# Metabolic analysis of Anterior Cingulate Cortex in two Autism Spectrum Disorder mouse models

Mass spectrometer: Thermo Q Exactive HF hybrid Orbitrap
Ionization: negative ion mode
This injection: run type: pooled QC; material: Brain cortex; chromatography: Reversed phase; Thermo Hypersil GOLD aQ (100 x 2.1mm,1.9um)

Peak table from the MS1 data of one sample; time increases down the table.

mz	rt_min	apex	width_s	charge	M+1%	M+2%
838.2344	12.37	2.4e5	5	2	125	-
886.4536	12.37	2.4e5	3	-	-	-
803.9329	12.37	2.3e5	5	-	-	-
800.9352	12.37	2.0e5	3	3	153	-
1198.1273	12.37	1.9e5	3	-	-	-
884.5639	12.37	1.8e5	4	-	-	-
1403.0604	12.37	1.6e5	4	-	-	-
245.0665	12.37	1.2e5	6	-	-	-
255.1607	12.37	1.2e5	4	-	-	-
478.2141	12.37	1.1e5	3	-	-	-
113.9267	12.38	1.4e6	131	-	-	-
841.4334	12.38	6.6e5	2	-	-	-
885.5084	12.38	5.5e5	4	-	-	-
931.6520	12.38	5.1e5	4	3	98	-
213.1502	12.38	5.0e5	5	-	-	-
841.4837	12.38	4.7e5	5	-	-	-
1202.3353	12.38	4.5e5	3	-	-	-
882.8292	12.38	4.4e5	5	-	-	-
1048.4230	12.38	4.4e5	2	-	-	-
935.2044	12.38	4.1e5	5	-	-	-
1051.7932	12.38	4.0e5	5	-	-	-
1051.7299	12.38	4.0e5	6	-	-	-
1051.6046	12.38	3.9e5	3	-	-	-
993.4490	12.38	3.8e5	3	-	-	-
989.7446	12.38	3.8e5	7	-	-	-
882.7758	12.38	3.7e5	4	-	-	-
844.0791	12.38	3.5e5	6	-	-	-
801.1259	12.38	3.5e5	7	-	-	-
1122.2444	12.38	3.5e5	8	-	-	-
798.4161	12.38	3.3e5	5	-	-	-
937.9211	12.38	3.3e5	5	3	128	-
1055.5380	12.38	3.1e5	7	-	-	-
934.5930	12.38	3.1e5	5	3	226	-
1118.5164	12.38	3.1e5	5	-	-	-
993.5066	12.38	3.0e5	7	-	-	-
133.9241	12.38	2.9e5	10	-	-	-
801.3178	12.38	2.8e5	3	-	-	-
1202.1213	12.38	2.6e5	5	-	-	-
803.8379	12.38	2.5e5	6	-	-	-
1129.5002	12.38	2.5e5	7	-	-	-
